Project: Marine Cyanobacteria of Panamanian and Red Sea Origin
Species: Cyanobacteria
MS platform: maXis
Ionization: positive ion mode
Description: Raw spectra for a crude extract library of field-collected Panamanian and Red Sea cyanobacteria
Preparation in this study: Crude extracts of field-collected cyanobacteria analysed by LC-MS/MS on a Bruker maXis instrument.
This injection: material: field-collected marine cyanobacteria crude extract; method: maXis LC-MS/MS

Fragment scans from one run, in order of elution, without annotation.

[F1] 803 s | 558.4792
mass=558.4863;height=100
mass=556.5314;height=32
mass=538.5190;height=12
mass=105.0005;height=12
mass=345.2057;height=11
mass=291.1942;height=10
mass=539.5264;height=9
mass=256.2595;height=7
mass=282.2848;height=7
mass=318.2980;height=6
mass=264.2704;height=4
mass=373.2431;height=4
mass=313.2551;height=4
mass=317.1477;height=4
mass=123.1153;height=4

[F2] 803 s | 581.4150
mass=581.4209;height=100
mass=578.4501;height=11
mass=314.1908;height=10
mass=341.2045;height=9
mass=578.5770;height=7
mass=313.1861;height=7
mass=244.1263;height=6
mass=579.4345;height=6
mass=329.2455;height=6
mass=342.2196;height=6
mass=311.2952;height=5
mass=579.5169;height=5
mass=578.4953;height=5
mass=579.3435;height=4
mass=579.5749;height=4

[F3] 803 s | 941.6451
mass=941.6556;height=100
mass=122.0950;height=11
mass=939.6270;height=9
mass=938.6900;height=9
mass=121.1009;height=9
mass=374.2431;height=7
mass=407.3238;height=7
mass=593.2791;height=7
mass=939.0944;height=6
mass=937.1355;height=6
mass=938.5512;height=6
mass=677.4247;height=6
mass=940.0908;height=6
mass=392.1565;height=5
mass=665.2253;height=5
mass=699.5226;height=5
mass=939.5633;height=5

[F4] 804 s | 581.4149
mass=581.4188;height=100
mass=313.1793;height=17
mass=341.2098;height=17
mass=578.5012;height=10
mass=180.1023;height=9
mass=579.4372;height=8
mass=343.2109;height=7
mass=115.1012;height=7
mass=578.6638;height=6
mass=284.2632;height=6
mass=222.1586;height=6
mass=326.2774;height=6
mass=578.5966;height=5
mass=574.8432;height=4
mass=314.1815;height=4
mass=315.1778;height=4
mass=579.5659;height=4

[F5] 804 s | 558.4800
mass=558.4863;height=100
mass=345.2052;height=10
mass=105.0018;height=8
mass=273.1937;height=8
mass=556.5256;height=7
mass=373.2426;height=6
mass=123.0091;height=5
mass=555.3891;height=5
mass=555.5075;height=5
mass=256.2694;height=5
mass=282.2840;height=5
mass=538.5137;height=5
mass=537.5061;height=4
mass=374.2383;height=4

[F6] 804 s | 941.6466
mass=941.6528;height=100
mass=937.7160;height=10
mass=375.1531;height=10
mass=939.6052;height=9
mass=939.6566;height=8
mass=938.6909;height=8
mass=937.5718;height=5
mass=122.0969;height=5
mass=938.6017;height=5

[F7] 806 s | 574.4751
mass=574.4775;height=100
mass=571.4138;height=8
mass=138.0155;height=7
mass=572.4594;height=7
mass=572.4211;height=7
mass=145.0982;height=6

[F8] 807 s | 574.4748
mass=574.4824;height=100
mass=571.4237;height=7
mass=571.7797;height=5
mass=550.8127;height=4
mass=572.4282;height=4
mass=140.0286;height=3

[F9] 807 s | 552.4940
mass=552.5004;height=100
mass=536.4991;height=29
mass=264.2678;height=23
mass=550.6324;height=18
mass=518.4820;height=9
mass=118.0518;height=8
mass=224.2089;height=7
mass=325.2044;height=7
mass=265.2758;height=7
mass=435.4595;height=7
mass=100.0389;height=7
mass=550.4158;height=6
mass=510.4856;height=6
mass=282.2772;height=6
mass=537.5163;height=5
mass=298.3442;height=4
mass=550.2835;height=4

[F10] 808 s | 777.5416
mass=775.5532;height=100
mass=563.3906;height=48
mass=495.2990;height=43
mass=267.0818;height=36
mass=497.3211;height=36
mass=523.3165;height=35
mass=496.2822;height=32
mass=498.3051;height=28
mass=775.6818;height=28
mass=608.3566;height=28
mass=300.2866;height=23
mass=260.2511;height=23
mass=307.1632;height=23
mass=564.3784;height=23
mass=447.3066;height=22
mass=146.0489;height=22
mass=214.1514;height=21
mass=268.0943;height=20

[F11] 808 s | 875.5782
mass=875.5847;height=100
mass=873.5955;height=33
mass=549.2491;height=33
mass=595.2855;height=29
mass=323.1105;height=19
mass=594.2844;height=18
mass=596.2907;height=18
mass=305.1041;height=15
mass=259.0936;height=14
mass=872.6189;height=13
mass=277.1019;height=13
mass=550.2520;height=13
mass=816.5536;height=13
mass=813.6074;height=11
mass=287.0827;height=11
mass=593.2603;height=11
mass=325.1304;height=10
mass=812.6025;height=10

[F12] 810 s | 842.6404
mass=842.6477;height=100
mass=733.4869;height=27
mass=503.2480;height=25
mass=621.3555;height=23
mass=561.3384;height=21
mass=840.6287;height=21
mass=297.0955;height=20
mass=566.2492;height=20
mass=279.0909;height=19
mass=564.2715;height=17
mass=785.5943;height=17
mass=734.4844;height=16
mass=521.2628;height=14
mass=565.2462;height=13
mass=673.4563;height=12
mass=521.3440;height=12
mass=651.4872;height=11
mass=786.5746;height=10

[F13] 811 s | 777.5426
mass=777.5500;height=100
mass=497.3090;height=30
mass=521.3080;height=16
mass=563.3885;height=12
mass=498.3123;height=8
mass=522.3129;height=5
mass=564.3969;height=4
mass=775.5445;height=4
mass=313.2741;height=4
mass=393.2982;height=3
mass=239.2369;height=2
mass=337.2731;height=2
mass=307.1510;height=2
mass=314.2784;height=1
mass=127.0372;height=1
mass=551.2697;height=1
mass=151.1483;height=1
mass=496.3748;height=1

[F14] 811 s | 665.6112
mass=366.3366;height=100
mass=367.3363;height=21
mass=665.6195;height=15
mass=663.4644;height=10
mass=663.5171;height=7
mass=149.0577;height=7
mass=549.4360;height=7
mass=662.5009;height=6
mass=364.3214;height=6
mass=311.2953;height=5
mass=428.3672;height=5
mass=368.3454;height=4

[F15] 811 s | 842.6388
mass=842.6503;height=100
mass=279.0842;height=74
mass=785.5787;height=31
mass=503.2461;height=30
mass=565.2489;height=26
mass=733.4821;height=21
mass=786.5705;height=21
mass=566.2479;height=20
mass=297.0956;height=18
mass=566.2841;height=17
mass=235.0962;height=17
mass=778.5555;height=17
mass=305.1734;height=16
mass=734.4883;height=16
mass=491.2172;height=15
mass=731.5279;height=15
mass=323.2023;height=14
mass=621.3693;height=14

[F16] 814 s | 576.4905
mass=576.4948;height=100
mass=573.3981;height=9
mass=574.4481;height=7
mass=574.4146;height=6
mass=307.1253;height=5
mass=266.0392;height=5
mass=140.0320;height=4
mass=561.5244;height=4
mass=574.5632;height=4
mass=262.2639;height=3

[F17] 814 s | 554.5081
mass=536.5022;height=100
mass=537.5071;height=50
mass=118.0482;height=13
mass=100.0386;height=11
mass=538.5173;height=11
mass=494.4929;height=11
mass=495.4949;height=7
mass=506.6822;height=7
mass=551.6359;height=6
mass=552.6309;height=6
mass=317.2146;height=6
mass=551.3430;height=5

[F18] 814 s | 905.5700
mass=902.5527;height=100
mass=901.5517;height=79
mass=905.5811;height=73
mass=627.2823;height=66
mass=593.2748;height=50
mass=903.5551;height=46
mass=594.2800;height=46
mass=902.6555;height=45
mass=901.6588;height=40
mass=533.2570;height=38
mass=567.2609;height=32
mass=520.2445;height=28
mass=519.2364;height=27
mass=626.2783;height=27
mass=903.6603;height=22
mass=592.2642;height=21
mass=534.2593;height=18
mass=521.2493;height=18

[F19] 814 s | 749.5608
mass=749.5683;height=100
mass=709.3777;height=26
mass=746.5615;height=16
mass=710.3914;height=11
mass=747.5657;height=10
mass=747.5115;height=9
mass=745.5687;height=9
mass=747.7036;height=6
mass=713.3774;height=6
mass=261.1384;height=5
mass=521.3032;height=5
mass=711.3796;height=5
mass=334.1711;height=5
mass=633.4292;height=4
mass=631.5279;height=4
mass=359.2926;height=4
mass=199.0504;height=4
mass=521.3522;height=4

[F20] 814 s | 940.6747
mass=940.6870;height=100
mass=374.1601;height=17
mass=880.6498;height=15
mass=392.1698;height=12
mass=122.0951;height=9
mass=221.1503;height=8
mass=656.4038;height=8
mass=937.5654;height=8
mass=828.5499;height=8
mass=938.5598;height=7
mass=226.1012;height=6
mass=501.3154;height=6
mass=399.2404;height=6
mass=881.6712;height=6
mass=531.7687;height=6
mass=882.6807;height=6
mass=303.1712;height=5
mass=375.1691;height=5

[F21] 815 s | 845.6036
mass=845.6120;height=100
mass=279.0857;height=24
mass=785.5876;height=16
mass=842.6472;height=11
mass=733.4810;height=10
mass=297.0953;height=9
mass=843.6430;height=9
mass=673.4613;height=9
mass=207.1010;height=7
mass=786.5965;height=6
mass=280.0873;height=5
mass=734.4919;height=5
mass=235.0950;height=5
mass=261.0754;height=5
mass=787.5948;height=4
mass=561.3395;height=4
mass=674.4719;height=3
mass=843.5792;height=3

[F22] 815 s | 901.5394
mass=901.5488;height=100
mass=593.2725;height=64
mass=533.2510;height=42
mass=594.2844;height=34
mass=869.5114;height=30
mass=520.2432;height=22
mass=592.2715;height=21
mass=534.2535;height=19
mass=627.2814;height=17
mass=870.5202;height=13
mass=492.2494;height=12
mass=867.5209;height=12
mass=871.5289;height=10
mass=460.2260;height=10
mass=626.2722;height=9
mass=898.6372;height=9
mass=899.6221;height=9
mass=897.5902;height=8

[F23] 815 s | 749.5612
mass=749.5703;height=100
mass=745.5670;height=23
mass=746.5516;height=10
mass=709.5615;height=8
mass=521.3051;height=8
mass=709.3834;height=8
mass=385.6667;height=7
mass=315.2321;height=7
mass=747.5481;height=7
mass=543.3738;height=6
mass=711.3672;height=6
mass=747.9679;height=6
mass=151.0736;height=6
mass=710.3853;height=6
mass=746.4253;height=6
mass=537.3746;height=5
mass=717.5846;height=5
mass=214.1215;height=5

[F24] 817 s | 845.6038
mass=845.6112;height=100
mass=279.0872;height=25
mass=785.5889;height=11
mass=673.4594;height=9
mass=297.0974;height=9
mass=843.6506;height=9
mass=733.4856;height=7
mass=786.5898;height=6
mass=842.6445;height=6
mass=734.4872;height=5
mass=207.1009;height=4
mass=235.0981;height=4
mass=621.3645;height=4
mass=298.0970;height=3
mass=843.5725;height=3
mass=217.0855;height=3
mass=261.0736;height=3
mass=674.4619;height=3

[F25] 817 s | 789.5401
mass=789.5446;height=100
mass=279.0874;height=24
mass=729.5240;height=15
mass=786.5881;height=15
mass=297.0948;height=14
mass=787.5963;height=12
mass=233.0758;height=10
mass=677.4200;height=10
mass=394.1746;height=9
mass=730.5273;height=9
mass=566.3324;height=8
mass=617.3969;height=8
mass=786.6734;height=8
mass=505.2787;height=6
mass=214.1366;height=6
mass=119.0846;height=6
mass=618.3993;height=5
mass=251.0959;height=5

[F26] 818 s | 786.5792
mass=786.5820;height=100
mass=729.5244;height=90
mass=279.0810;height=88
mass=207.1008;height=66
mass=677.4177;height=57
mass=297.0985;height=49
mass=784.5746;height=40
mass=505.2758;height=35
mass=617.4162;height=34
mass=217.0855;height=30
mass=782.6055;height=27
mass=566.2960;height=27
mass=618.5129;height=27
mass=630.4158;height=26
mass=335.2000;height=25
mass=388.3860;height=24
mass=676.9504;height=24
mass=356.7044;height=24

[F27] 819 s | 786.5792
mass=786.5901;height=100
mass=279.0873;height=97
mass=297.0971;height=63
mass=617.4020;height=55
mass=677.4246;height=48
mass=235.0956;height=47
mass=730.5356;height=46
mass=505.2756;height=41
mass=674.4763;height=38
mass=678.4230;height=36
mass=207.1013;height=36
mass=280.0858;height=30
mass=729.5323;height=26
mass=189.0919;height=24
mass=465.2797;height=23
mass=251.0884;height=22
mass=783.5225;height=20
mass=233.0831;height=19

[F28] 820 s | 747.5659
mass=747.5711;height=100
mass=745.5557;height=48
mass=635.4454;height=30
mass=710.3861;height=24
mass=633.4331;height=17
mass=709.3777;height=11
mass=745.1742;height=8
mass=637.4487;height=8
mass=521.2995;height=7
mass=711.3750;height=7
mass=727.5806;height=7
mass=744.5616;height=7
mass=634.4410;height=6
mass=744.6165;height=6
mass=109.0837;height=6
mass=260.0838;height=6
mass=523.3223;height=6
mass=503.3035;height=5

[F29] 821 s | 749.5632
mass=749.5698;height=100
mass=747.5697;height=77
mass=635.4503;height=27
mass=711.3879;height=12
mass=636.4504;height=9
mass=710.3848;height=8
mass=523.3232;height=7
mass=709.3788;height=6
mass=437.3378;height=5
mass=122.0932;height=4
mass=637.4545;height=4
mass=525.3403;height=4
mass=746.5649;height=4
mass=188.0538;height=3
mass=745.5662;height=3
mass=294.1898;height=3
mass=746.4294;height=3
mass=505.3122;height=3

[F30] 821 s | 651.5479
mass=651.5530;height=100
mass=648.4396;height=8
mass=649.3669;height=8
mass=649.4389;height=6
mass=149.1013;height=6
mass=375.2126;height=6
mass=377.3609;height=5
mass=378.3315;height=5
mass=648.4087;height=5
mass=649.5378;height=4
